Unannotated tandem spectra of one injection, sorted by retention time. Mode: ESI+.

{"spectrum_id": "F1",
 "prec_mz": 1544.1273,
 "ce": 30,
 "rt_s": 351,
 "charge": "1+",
 "mz": [80.5353, 81.0699, 83.0853, 84.6876, 86.0966, 86.8186, 95.0857, 120.9662, 135.1163, 140.2366, 184.0734, 304.2175, 310.8057, 313.2735, 331.9051, 339.2871, 364.2635, 390.2760, 533.0805, 561.5211, 657.5743, 710.5433],
 "int": [8, 12, 9, 8, 12, 8, 14, 9, 9, 9, 100, 39, 7, 59, 9, 60, 17, 9, 9, 13, 34, 11]}

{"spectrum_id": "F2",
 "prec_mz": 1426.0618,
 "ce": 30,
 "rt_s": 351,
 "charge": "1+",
 "mz": [81.0700, 95.0857, 109.1011, 120.9665, 143.8476, 164.0084, 304.1933, 304.2331, 381.1044, 561.5232, 583.5070, 681.4819, 710.5090, 724.3854, 724.5238],
 "int": [5, 5, 3, 19, 2, 31, 7, 4, 3, 4, 5, 24, 3, 4, 100]}

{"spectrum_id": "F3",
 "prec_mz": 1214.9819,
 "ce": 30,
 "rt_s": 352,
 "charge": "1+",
 "mz": [79.9518, 193.8790, 217.8230, 252.2687, 264.2686, 282.2782, 304.2021, 391.8141, 516.5093, 523.9055, 534.5257, 1149.5295],
 "int": [2, 2, 2, 10, 100, 14, 9, 2, 4, 2, 41, 2]}

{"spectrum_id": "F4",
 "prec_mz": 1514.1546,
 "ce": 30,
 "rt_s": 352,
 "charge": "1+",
 "mz": [75.2230, 78.7157, 86.0964, 95.0048, 103.5129, 124.9997, 184.0734, 188.4443, 304.1822, 304.2249, 418.3012, 541.5056, 623.2828, 711.9478, 812.6235, 834.5717],
 "int": [1, 1, 10, 1, 1, 3, 100, 1, 2, 6, 1, 1, 2, 2, 15, 2]}

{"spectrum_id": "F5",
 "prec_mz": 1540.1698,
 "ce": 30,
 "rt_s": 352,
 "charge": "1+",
 "mz": [86.0964, 97.0206, 103.0840, 114.5993, 127.4915, 129.1282, 181.5312, 184.0734, 238.2351, 304.1959, 629.5477, 698.7154, 710.5319, 781.7712, 798.4346, 838.6475, 922.3650],
 "int": [10, 3, 2, 3, 3, 3, 3, 100, 3, 11, 29, 3, 3, 3, 3, 30, 3]}

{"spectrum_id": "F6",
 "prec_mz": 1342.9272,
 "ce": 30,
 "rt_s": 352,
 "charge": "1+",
 "mz": [220.2672, 304.2048, 307.1937, 353.9829, 406.0045, 439.2038, 495.2701, 551.3262, 607.3881, 663.4525, 711.7349, 712.9840, 786.2305],
 "int": [10, 52, 10, 10, 9, 45, 81, 58, 68, 100, 16, 10, 13]}

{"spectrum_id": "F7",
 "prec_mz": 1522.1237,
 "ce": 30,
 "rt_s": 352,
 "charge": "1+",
 "mz": [81.0698, 91.0543, 93.0695, 95.0854, 97.1007, 107.0852, 109.1009, 119.0849, 121.1015, 131.0853, 184.0734, 252.7415, 304.2021, 304.2381, 361.2733, 362.2771, 392.2923, 393.2904, 629.5497, 630.5543, 1042.7812, 1508.5875],
 "int": [15, 7, 17, 20, 5, 8, 6, 6, 6, 5, 33, 5, 24, 5, 30, 7, 22, 5, 100, 91, 5, 6]}

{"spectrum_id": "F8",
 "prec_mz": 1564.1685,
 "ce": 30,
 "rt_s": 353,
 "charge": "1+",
 "mz": [86.0966, 125.0001, 184.0734, 304.2104, 812.6152],
 "int": [11, 4, 100, 4, 16]}

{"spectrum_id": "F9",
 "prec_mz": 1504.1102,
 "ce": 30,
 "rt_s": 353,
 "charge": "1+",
 "mz": [79.0542, 81.0698, 91.0542, 93.0701, 95.0856, 97.0647, 105.0700, 107.0856, 109.1013, 119.0858, 121.1012, 131.0854, 133.1009, 184.0737, 203.1789, 269.2263, 294.3161, 307.2989, 361.2736, 392.2925, 611.5385, 752.5652],
 "int": [13, 19, 14, 14, 17, 7, 10, 9, 6, 15, 10, 8, 10, 7, 12, 6, 21, 11, 100, 62, 20, 11]}

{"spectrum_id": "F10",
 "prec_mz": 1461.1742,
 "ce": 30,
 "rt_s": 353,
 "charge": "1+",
 "mz": [82.9925, 86.0963, 124.9998, 184.0734, 262.0271, 304.2126, 759.6321],
 "int": [1, 7, 2, 100, 1, 5, 8]}

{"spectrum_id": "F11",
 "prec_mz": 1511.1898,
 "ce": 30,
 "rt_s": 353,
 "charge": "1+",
 "mz": [78.2914, 86.0964, 124.9997, 184.0733, 274.8721, 304.1880, 304.2283, 712.8062, 759.6331, 1019.4113],
 "int": [1, 8, 3, 100, 1, 2, 3, 1, 6, 1]}

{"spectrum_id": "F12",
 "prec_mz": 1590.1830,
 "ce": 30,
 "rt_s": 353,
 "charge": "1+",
 "mz": [86.0963, 94.5511, 124.9994, 184.0734, 199.1522, 304.1854, 304.2225, 361.5434, 710.6371, 812.6067, 838.6323, 843.6412, 1483.5563],
 "int": [7, 1, 3, 100, 1, 3, 6, 1, 2, 2, 21, 2, 2]}

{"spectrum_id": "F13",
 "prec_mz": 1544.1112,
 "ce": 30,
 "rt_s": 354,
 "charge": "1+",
 "mz": [81.0698, 95.0853, 120.9660, 150.9409, 164.0080, 184.0733, 260.5276, 299.8686, 304.2002, 313.2738, 339.2894, 364.2615, 400.9745, 651.5315, 657.5765, 711.5253, 731.4998, 749.5018, 774.5334, 792.5439],
 "int": [7, 6, 11, 6, 12, 100, 7, 9, 27, 10, 51, 16, 7, 12, 9, 11, 11, 13, 40, 57]}

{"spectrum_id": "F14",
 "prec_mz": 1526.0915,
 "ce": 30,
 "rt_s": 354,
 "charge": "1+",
 "mz": [81.0701, 89.5397, 93.6197, 95.0860, 97.0648, 120.9665, 145.2664, 145.9985, 164.0086, 169.5952, 184.0740, 201.3072, 304.2073, 463.2183, 633.5230, 634.5256, 731.4962, 732.4984, 774.5380, 775.5444],
 "int": [7, 6, 7, 7, 9, 53, 6, 7, 54, 6, 27, 6, 31, 11, 25, 15, 43, 32, 100, 96]}

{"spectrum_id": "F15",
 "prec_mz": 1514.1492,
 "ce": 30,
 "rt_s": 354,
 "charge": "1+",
 "mz": [86.0964, 124.9998, 184.0734, 185.0766, 304.2207, 762.6006, 812.6161],
 "int": [7, 4, 100, 2, 2, 4, 15]}

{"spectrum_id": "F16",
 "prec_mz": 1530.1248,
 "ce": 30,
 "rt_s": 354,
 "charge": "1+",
 "mz": [79.0543, 81.0701, 91.0542, 93.0700, 95.0856, 105.0701, 107.0856, 119.0857, 121.1011, 131.0856, 133.1012, 184.0736, 294.3167, 304.2005, 361.2735, 362.2791, 387.2894, 388.2941, 392.2921, 393.2951, 637.5494, 638.5576],
 "int": [19, 24, 25, 18, 27, 17, 16, 14, 9, 13, 15, 65, 20, 16, 82, 26, 100, 46, 89, 29, 8, 18]}

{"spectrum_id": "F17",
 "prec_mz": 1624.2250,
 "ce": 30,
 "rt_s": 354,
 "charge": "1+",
 "mz": [86.0965, 124.9998, 184.0735, 185.0771, 304.1883, 304.2289, 712.4417, 812.6151, 813.6197],
 "int": [10, 5, 100, 4, 2, 2, 1, 13, 15]}

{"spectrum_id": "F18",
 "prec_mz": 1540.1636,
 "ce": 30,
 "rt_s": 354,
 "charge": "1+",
 "mz": [78.5637, 86.0966, 99.4769, 124.9999, 177.8344, 180.2850, 184.0734, 216.4935, 304.1982, 304.2362, 391.8249, 394.9006, 449.1527, 477.5932, 629.5482, 774.5335, 812.6152, 838.6265, 1088.0167],
 "int": [1, 10, 1, 5, 1, 1, 100, 1, 5, 2, 1, 1, 1, 1, 8, 1, 10, 5, 1]}

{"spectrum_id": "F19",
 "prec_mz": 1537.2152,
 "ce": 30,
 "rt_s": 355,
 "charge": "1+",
 "mz": [73.1788, 86.0966, 87.7780, 88.2305, 124.9997, 140.9156, 146.9819, 184.0733, 246.5516, 247.4663, 304.1930, 304.2337, 394.6624, 480.1290, 651.5289, 784.5710, 785.6332, 796.5161, 834.5923, 835.5998, 1060.4668, 1368.3729],
 "int": [2, 10, 1, 1, 3, 1, 6, 100, 2, 2, 4, 3, 2, 1, 2, 2, 3, 2, 2, 2, 2, 2]}

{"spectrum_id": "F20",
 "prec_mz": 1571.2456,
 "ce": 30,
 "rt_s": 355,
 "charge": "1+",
 "mz": [77.7232, 86.0966, 104.1068, 124.9999, 184.0733, 187.4155, 198.0898, 281.8208, 304.2037, 312.8497, 420.8399, 710.6417, 759.6291, 812.6191, 995.6815, 1074.3589, 1103.1870, 1571.2400],
 "int": [1, 7, 1, 2, 100, 1, 1, 1, 5, 1, 1, 1, 2, 9, 2, 1, 1, 4]}

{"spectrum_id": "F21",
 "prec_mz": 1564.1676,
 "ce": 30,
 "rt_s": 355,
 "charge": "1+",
 "mz": [86.0965, 104.1069, 125.0001, 184.0734, 812.6160],
 "int": [8, 1, 4, 100, 28]}

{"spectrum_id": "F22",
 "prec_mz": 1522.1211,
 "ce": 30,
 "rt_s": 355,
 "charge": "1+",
 "mz": [71.0858, 79.0543, 81.0699, 85.1012, 86.0964, 91.0545, 93.0700, 95.0857, 107.0855, 109.1013, 119.0856, 133.1013, 135.1165, 184.0735, 294.3165, 304.2107, 307.3004, 361.2738, 392.2938, 611.5360, 629.5502, 770.5677],
 "int": [4, 5, 9, 4, 5, 5, 8, 9, 5, 5, 4, 3, 3, 62, 4, 6, 3, 31, 15, 5, 100, 4]}

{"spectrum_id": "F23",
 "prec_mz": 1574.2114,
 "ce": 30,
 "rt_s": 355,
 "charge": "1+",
 "mz": [86.0964, 104.1072, 124.9997, 184.0534, 184.0734, 185.0766, 304.1931, 762.5993, 763.6043, 812.6070, 813.6280],
 "int": [9, 1, 5, 1, 100, 8, 2, 5, 4, 4, 5]}

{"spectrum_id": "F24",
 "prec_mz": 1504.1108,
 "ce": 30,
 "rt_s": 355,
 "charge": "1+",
 "mz": [79.0542, 81.0699, 91.0542, 93.0699, 95.0856, 97.0647, 105.0698, 107.0855, 109.1013, 119.0856, 121.1014, 129.0546, 131.0853, 133.1012, 135.1169, 203.1794, 294.3157, 307.2992, 361.2736, 392.2921, 611.5402, 752.5562],
 "int": [12, 16, 17, 13, 16, 7, 10, 10, 7, 15, 10, 7, 7, 10, 6, 12, 20, 9, 100, 55, 15, 11]}

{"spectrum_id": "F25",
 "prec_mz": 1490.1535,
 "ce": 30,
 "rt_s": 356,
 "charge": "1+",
 "mz": [86.0965, 124.9999, 184.0734, 304.2111, 762.6010],
 "int": [7, 1, 100, 6, 21]}

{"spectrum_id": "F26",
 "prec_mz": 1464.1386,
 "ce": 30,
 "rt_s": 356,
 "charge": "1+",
 "mz": [86.0964, 124.9998, 184.0734, 185.0767, 298.1258, 304.2165, 546.9859, 762.5921, 763.5990, 1218.0300],
 "int": [3, 2, 100, 8, 2, 10, 2, 14, 14, 2]}

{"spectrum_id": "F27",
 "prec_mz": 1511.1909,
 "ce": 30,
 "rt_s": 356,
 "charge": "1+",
 "mz": [86.0965, 124.9997, 184.0734, 304.2108, 759.6379],
 "int": [7, 3, 100, 4, 10]}

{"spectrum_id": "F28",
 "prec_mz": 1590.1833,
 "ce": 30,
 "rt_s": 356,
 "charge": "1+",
 "mz": [71.6781, 86.0964, 124.9997, 184.0733, 201.1162, 266.9740, 304.2043, 313.0899, 410.9620, 436.0855, 710.6339, 812.6186, 838.6329],
 "int": [1, 10, 5, 100, 1, 1, 6, 1, 1, 1, 1, 15, 16]}

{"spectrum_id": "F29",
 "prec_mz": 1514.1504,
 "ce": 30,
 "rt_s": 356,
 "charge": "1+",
 "mz": [86.0964, 124.9999, 184.0734, 762.6002],
 "int": [8, 4, 100, 18]}

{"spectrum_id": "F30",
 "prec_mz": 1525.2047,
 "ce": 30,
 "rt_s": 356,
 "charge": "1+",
 "mz": [71.0729, 86.0965, 104.1069, 124.9998, 184.0734, 185.0770, 198.0889, 304.1983, 630.5507, 656.5724, 762.6002, 763.6032, 1525.1992],
 "int": [1, 11, 1, 5, 100, 7, 1, 2, 1, 1, 12, 10, 8]}

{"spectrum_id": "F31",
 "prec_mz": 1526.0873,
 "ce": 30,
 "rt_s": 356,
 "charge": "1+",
 "mz": [86.0965, 104.1069, 120.9661, 125.0001, 164.0083, 184.0734, 185.0770, 186.0770, 198.0899, 304.2018, 463.2242, 633.5202, 731.4960, 762.5980, 763.6026, 764.6056, 774.5394, 796.5145],
 "int": [12, 1, 6, 6, 5, 100, 13, 1, 1, 4, 2, 4, 9, 6, 12, 8, 27, 1]}

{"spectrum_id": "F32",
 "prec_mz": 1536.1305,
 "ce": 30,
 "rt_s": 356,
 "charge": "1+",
 "mz": [71.0731, 85.1007, 86.0966, 95.0855, 109.1008, 139.6973, 146.9818, 184.0736, 185.0768, 192.6992, 285.8876, 304.2063, 370.3298, 496.0926, 579.5303, 601.5148, 635.6211, 650.3538, 651.0407, 710.6312, 725.5081, 784.5820],
 "int": [4, 3, 25, 3, 2, 2, 67, 40, 4, 2, 2, 10, 2, 2, 24, 28, 2, 2, 2, 3, 26, 100]}

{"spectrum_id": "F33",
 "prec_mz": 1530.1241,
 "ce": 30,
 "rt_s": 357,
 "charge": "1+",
 "mz": [79.0541, 81.0700, 83.0856, 91.0542, 93.0700, 95.0854, 97.0649, 105.0700, 107.0856, 119.0856, 121.1011, 133.1010, 184.0734, 294.3148, 304.2274, 307.2993, 361.2737, 387.2895, 392.2922, 611.5380, 637.5500, 752.5550],
 "int": [20, 23, 6, 23, 24, 20, 10, 13, 10, 14, 17, 10, 28, 24, 8, 12, 71, 100, 73, 11, 16, 10]}

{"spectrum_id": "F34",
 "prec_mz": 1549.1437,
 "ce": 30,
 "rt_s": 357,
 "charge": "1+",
 "mz": [81.0698, 83.0852, 86.0963, 91.0542, 93.0700, 107.0854, 124.9998, 146.9815, 167.9792, 184.0734, 185.0769, 304.2122, 361.2737, 362.2808, 392.2906, 629.5482, 630.5505, 655.5671, 656.5676, 712.4750, 796.5153, 797.5195],
 "int": [5, 4, 13, 3, 4, 4, 4, 4, 3, 100, 4, 14, 13, 3, 11, 4, 10, 35, 35, 3, 14, 13]}

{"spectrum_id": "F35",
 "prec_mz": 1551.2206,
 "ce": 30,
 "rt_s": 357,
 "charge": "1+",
 "mz": [71.0730, 86.0965, 124.9999, 184.0734, 185.0769, 198.0891, 304.2058, 762.5988, 763.6038, 788.6151, 789.6160, 1551.2123],
 "int": [1, 11, 5, 100, 6, 2, 2, 5, 6, 6, 4, 9]}

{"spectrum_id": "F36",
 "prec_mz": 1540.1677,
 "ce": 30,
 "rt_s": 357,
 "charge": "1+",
 "mz": [86.0965, 125.0001, 184.0734, 304.2263, 762.6010, 788.6166, 812.6163],
 "int": [7, 3, 100, 1, 11, 14, 3]}

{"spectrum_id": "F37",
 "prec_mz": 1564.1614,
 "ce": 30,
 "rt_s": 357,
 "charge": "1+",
 "mz": [86.0966, 124.9998, 146.9817, 162.8340, 174.8440, 180.2573, 184.0734, 188.2505, 238.1630, 272.1173, 304.1914, 304.2312, 440.7090, 712.6588, 784.5823, 785.5814, 810.5902, 811.5989, 812.6157, 906.4836, 1216.3136],
 "int": [18, 3, 22, 2, 2, 2, 100, 2, 2, 2, 3, 3, 2, 2, 4, 4, 2, 7, 18, 2, 2]}

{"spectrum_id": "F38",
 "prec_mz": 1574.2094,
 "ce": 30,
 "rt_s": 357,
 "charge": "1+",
 "mz": [86.0965, 124.9998, 146.9818, 184.0734, 185.0768, 198.0874, 304.1947, 387.2894, 655.5663, 712.6284, 762.6030, 785.5818, 796.5156, 812.6165, 822.5321, 1574.2188],
 "int": [11, 6, 3, 100, 1, 1, 3, 1, 5, 1, 11, 1, 2, 13, 3, 11]}

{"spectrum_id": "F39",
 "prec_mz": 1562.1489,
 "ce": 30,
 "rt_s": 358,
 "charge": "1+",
 "mz": [81.0701, 86.0967, 95.0855, 105.3260, 146.9818, 184.0731, 304.2113, 579.5333, 601.5128, 605.5438, 613.1144, 627.5303, 725.5067, 751.5208, 784.5819, 810.5982, 862.3593, 947.1486, 1234.3086, 1327.7728, 1351.2101],
 "int": [6, 44, 4, 4, 100, 62, 19, 7, 17, 5, 4, 24, 18, 27, 54, 78, 5, 4, 5, 5, 4]}

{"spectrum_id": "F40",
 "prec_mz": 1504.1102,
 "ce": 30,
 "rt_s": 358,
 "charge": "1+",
 "mz": [79.0544, 81.0698, 91.0541, 93.0698, 95.0854, 97.0649, 105.0695, 107.0859, 119.0857, 133.1013, 145.1003, 184.0737, 203.1789, 294.3141, 304.1923, 307.2955, 361.2735, 392.2907, 611.5399, 711.9371, 752.5505, 889.8242],
 "int": [7, 17, 9, 6, 11, 6, 7, 6, 6, 8, 6, 10, 7, 9, 12, 5, 100, 70, 17, 7, 9, 7]}

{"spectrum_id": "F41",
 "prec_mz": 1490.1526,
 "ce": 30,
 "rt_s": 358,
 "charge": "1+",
 "mz": [86.0964, 124.9999, 184.0734, 304.2241, 762.6011],
 "int": [8, 5, 100, 3, 18]}

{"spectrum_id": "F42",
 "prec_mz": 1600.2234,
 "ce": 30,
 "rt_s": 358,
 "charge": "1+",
 "mz": [86.0963, 96.2870, 118.8880, 124.9994, 146.9811, 184.0734, 185.0764, 198.0873, 207.6515, 211.2194, 304.2056, 411.1639, 710.5805, 710.6968, 710.8404, 762.5945, 788.6119, 789.6132, 813.6110, 838.6289, 1276.5227],
 "int": [15, 1, 1, 6, 2, 100, 8, 2, 1, 1, 6, 1, 2, 2, 1, 1, 2, 5, 2, 2, 1]}

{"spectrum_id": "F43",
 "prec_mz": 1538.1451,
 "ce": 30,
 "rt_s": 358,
 "mz": [86.0963, 90.0628, 95.0854, 146.2675, 146.9820, 181.9419, 184.0734, 185.1418, 219.2460, 235.3117, 304.2140, 372.6350, 601.5123, 605.5496, 627.5301, 712.5316, 725.5068, 751.5267, 784.5904, 785.5937, 786.5851, 810.5987],
 "int": [24, 3, 3, 2, 64, 2, 43, 3, 3, 3, 15, 2, 5, 13, 24, 4, 5, 26, 18, 20, 11, 100]}

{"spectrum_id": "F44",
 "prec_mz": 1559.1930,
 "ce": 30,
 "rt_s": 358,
 "mz": [86.0964, 124.9999, 146.9820, 184.0735, 185.0782, 304.2092, 601.5161, 762.6014, 763.6074, 784.5804, 785.5828, 788.6133, 789.6131, 796.6313, 1559.1810],
 "int": [11, 5, 6, 100, 5, 5, 1, 7, 7, 3, 4, 3, 1, 1, 2]}

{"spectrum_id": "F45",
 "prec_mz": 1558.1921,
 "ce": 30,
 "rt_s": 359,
 "mz": [86.0965, 125.0001, 146.9820, 184.0735, 304.2061, 579.5369, 710.6048, 762.5993, 784.5828, 788.6175, 796.6190],
 "int": [12, 5, 5, 100, 3, 1, 1, 12, 5, 6, 4]}

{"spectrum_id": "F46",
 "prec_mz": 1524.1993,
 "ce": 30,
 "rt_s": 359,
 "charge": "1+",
 "mz": [86.0965, 104.1068, 124.9999, 184.0735, 198.0896, 304.2119, 655.5627, 762.6008, 1524.2018],
 "int": [10, 2, 4, 100, 1, 2, 4, 18, 8]}

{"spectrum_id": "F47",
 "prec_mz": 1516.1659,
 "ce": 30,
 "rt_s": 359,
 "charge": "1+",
 "mz": [86.0965, 125.0003, 184.0735, 304.1985, 762.6049, 764.6168, 788.6159],
 "int": [7, 3, 100, 3, 1, 1, 22]}

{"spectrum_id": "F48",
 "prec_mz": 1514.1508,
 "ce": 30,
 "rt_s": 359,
 "mz": [75.5859, 86.0964, 115.2806, 124.9999, 146.9820, 184.0734, 188.6694, 293.4727, 304.2093, 319.5390, 605.5502, 627.5368, 664.3446, 705.0360, 712.8368, 762.5992, 785.5718, 786.5883, 810.5944, 956.1473, 959.2333, 1159.7773],
 "int": [2, 10, 2, 2, 14, 100, 2, 2, 11, 2, 2, 2, 2, 2, 2, 18, 4, 3, 9, 2, 2, 2]}

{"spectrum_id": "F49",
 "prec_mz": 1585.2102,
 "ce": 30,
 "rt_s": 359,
 "mz": [86.0965, 104.1069, 124.9999, 146.9820, 184.0734, 185.0775, 304.2069, 627.5284, 788.6196, 789.6166, 796.6210, 797.6197, 810.5920, 811.6000],
 "int": [13, 1, 6, 6, 100, 5, 3, 1, 7, 6, 2, 4, 3, 1]}

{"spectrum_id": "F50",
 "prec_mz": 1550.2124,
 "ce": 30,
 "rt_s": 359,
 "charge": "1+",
 "mz": [86.0965, 104.1069, 124.9999, 184.0734, 198.0887, 762.6006, 788.6166, 1550.2104],
 "int": [9, 1, 5, 100, 1, 13, 14, 13]}

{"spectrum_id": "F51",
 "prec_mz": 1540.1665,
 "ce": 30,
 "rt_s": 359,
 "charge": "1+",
 "mz": [86.0966, 124.9997, 146.9819, 184.0734, 304.2180, 628.5442, 712.9576, 752.5289, 762.5997, 776.8922, 788.6165, 810.5962, 811.6058, 812.6006, 1278.6862],
 "int": [11, 4, 9, 100, 5, 1, 2, 1, 2, 1, 22, 5, 7, 6, 1]}

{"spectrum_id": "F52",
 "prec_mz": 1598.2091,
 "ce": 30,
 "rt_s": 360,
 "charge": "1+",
 "mz": [71.0730, 71.0854, 81.0701, 86.0964, 90.0624, 95.0854, 97.1011, 141.3291, 146.9817, 184.0734, 198.0890, 304.1952, 361.9921, 605.5522, 627.5323, 712.8157, 751.3940, 751.5278, 802.6169, 810.4159, 810.5971, 1598.2092],
 "int": [2, 2, 3, 27, 4, 2, 1, 1, 57, 9, 4, 3, 1, 14, 36, 1, 1, 24, 4, 1, 100, 15]}

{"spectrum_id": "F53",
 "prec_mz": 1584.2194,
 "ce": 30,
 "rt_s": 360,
 "mz": [86.0965, 104.1070, 125.0001, 146.9821, 184.0734, 627.5270, 788.6161, 796.6270, 810.5925, 1584.2288],
 "int": [11, 2, 4, 5, 100, 1, 17, 7, 4, 4]}

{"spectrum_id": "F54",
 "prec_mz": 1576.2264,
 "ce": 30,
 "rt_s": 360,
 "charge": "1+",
 "mz": [86.0964, 104.1069, 124.9999, 184.0733, 198.0888, 788.6162, 1576.2242],
 "int": [9, 1, 5, 100, 2, 20, 8]}

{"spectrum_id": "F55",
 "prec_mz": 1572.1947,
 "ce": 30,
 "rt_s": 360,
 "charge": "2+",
 "mz": [71.0728, 86.0967, 129.6701, 146.9820, 164.0098, 184.0734, 198.0911, 224.8811, 296.2338, 304.2226, 579.5365, 601.5185, 605.5516, 627.5349, 725.5082, 751.5237, 784.5801, 810.5975, 811.6067, 1107.4539, 1185.1306, 1572.1919],
 "int": [7, 44, 6, 100, 5, 53, 5, 5, 5, 15, 19, 24, 20, 41, 24, 31, 89, 92, 7, 5, 5, 86]}

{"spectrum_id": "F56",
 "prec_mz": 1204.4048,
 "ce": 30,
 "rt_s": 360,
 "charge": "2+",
 "mz": [71.0730, 86.0965, 90.0625, 90.0691, 95.0855, 109.1007, 146.9818, 184.0733, 304.2220, 467.2508, 605.5497, 606.5446, 627.5319, 628.5380, 751.5239, 752.5247, 810.5981, 810.7749, 811.6006, 812.6013, 1598.2069, 1599.2166],
 "int": [4, 26, 4, 2, 4, 2, 72, 5, 4, 2, 15, 4, 38, 11, 31, 12, 100, 2, 40, 5, 9, 10]}

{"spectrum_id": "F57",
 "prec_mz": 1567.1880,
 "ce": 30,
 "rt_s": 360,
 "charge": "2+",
 "mz": [76.0424, 86.0965, 109.2726, 146.9814, 184.0734, 185.0766, 212.1147, 228.7010, 304.1956, 627.5338, 711.9686, 788.6088, 789.6138, 810.5907, 811.6002],
 "int": [4, 10, 3, 13, 100, 5, 3, 3, 13, 4, 3, 18, 16, 13, 5]}

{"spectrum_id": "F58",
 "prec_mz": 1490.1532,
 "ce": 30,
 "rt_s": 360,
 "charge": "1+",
 "mz": [86.0963, 124.9996, 184.0734, 304.1920, 304.2332, 712.7196, 762.5955, 788.6136, 1194.0640],
 "int": [7, 2, 100, 8, 5, 3, 4, 13, 2]}

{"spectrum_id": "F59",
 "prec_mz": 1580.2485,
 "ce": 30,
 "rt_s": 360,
 "mz": [71.0729, 86.0965, 87.0998, 104.1071, 125.0000, 146.9818, 184.0735, 185.0769, 186.0781, 304.1863, 304.2265, 627.5334, 712.9765, 751.5257, 788.6123, 789.6203, 790.6209, 791.6242, 792.6184, 810.5986, 1580.2374],
 "int": [1, 17, 2, 3, 9, 6, 100, 23, 10, 1, 2, 2, 1, 2, 2, 4, 6, 6, 2, 5, 6]}

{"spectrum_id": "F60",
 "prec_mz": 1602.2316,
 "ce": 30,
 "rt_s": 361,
 "mz": [71.0730, 86.0965, 104.1070, 124.9998, 146.9818, 184.0734, 185.0766, 198.0889, 304.2185, 627.5289, 788.6157, 810.5959, 811.5979, 812.6040, 813.6117, 814.6324, 1602.2429],
 "int": [2, 13, 2, 6, 5, 100, 4, 2, 2, 2, 8, 3, 2, 3, 2, 8, 7]}

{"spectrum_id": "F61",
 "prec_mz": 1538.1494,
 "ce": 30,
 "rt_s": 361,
 "mz": [78.9885, 86.0967, 90.0631, 91.4794, 103.2391, 146.9817, 184.0731, 262.3649, 276.3481, 304.2139, 379.9311, 467.2575, 605.5501, 627.5334, 712.9721, 751.5249, 788.6144, 810.5991, 1377.0015],
 "int": [2, 18, 2, 2, 2, 45, 17, 2, 2, 12, 2, 3, 10, 33, 2, 27, 2, 100, 2]}

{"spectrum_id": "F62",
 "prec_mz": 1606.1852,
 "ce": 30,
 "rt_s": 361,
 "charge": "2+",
 "mz": [81.0699, 86.0965, 125.0002, 125.4250, 146.9818, 184.0735, 185.0772, 186.0786, 198.0881, 304.2274, 605.5460, 627.5344, 710.6020, 751.5245, 759.5215, 788.6168, 810.5988, 818.6009, 928.7025, 1334.1821, 1606.2083, 1809.0034],
 "int": [2, 20, 2, 2, 36, 100, 3, 3, 2, 4, 9, 22, 3, 18, 3, 12, 52, 4, 2, 2, 9, 2]}

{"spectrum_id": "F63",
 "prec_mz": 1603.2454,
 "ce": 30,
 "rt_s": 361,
 "mz": [71.0729, 86.0965, 104.1069, 124.9999, 146.9817, 184.0734, 185.0770, 198.0894, 304.2120, 788.6158, 789.6175, 810.5989, 814.6296, 815.6358, 1603.2505],
 "int": [2, 15, 2, 7, 4, 100, 6, 2, 2, 4, 4, 1, 4, 3, 5]}

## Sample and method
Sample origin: Homo sapiens
Acquired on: Thermo Q Exactive HF hybrid Orbitrap
Treatment: fatty acid supplementation
Method: reversed phase C18, positive mode
Mass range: highmz
Time: 6 days
Material: iPSC-derived cardiomyocytes
Genotype: HADHA mutant
Title: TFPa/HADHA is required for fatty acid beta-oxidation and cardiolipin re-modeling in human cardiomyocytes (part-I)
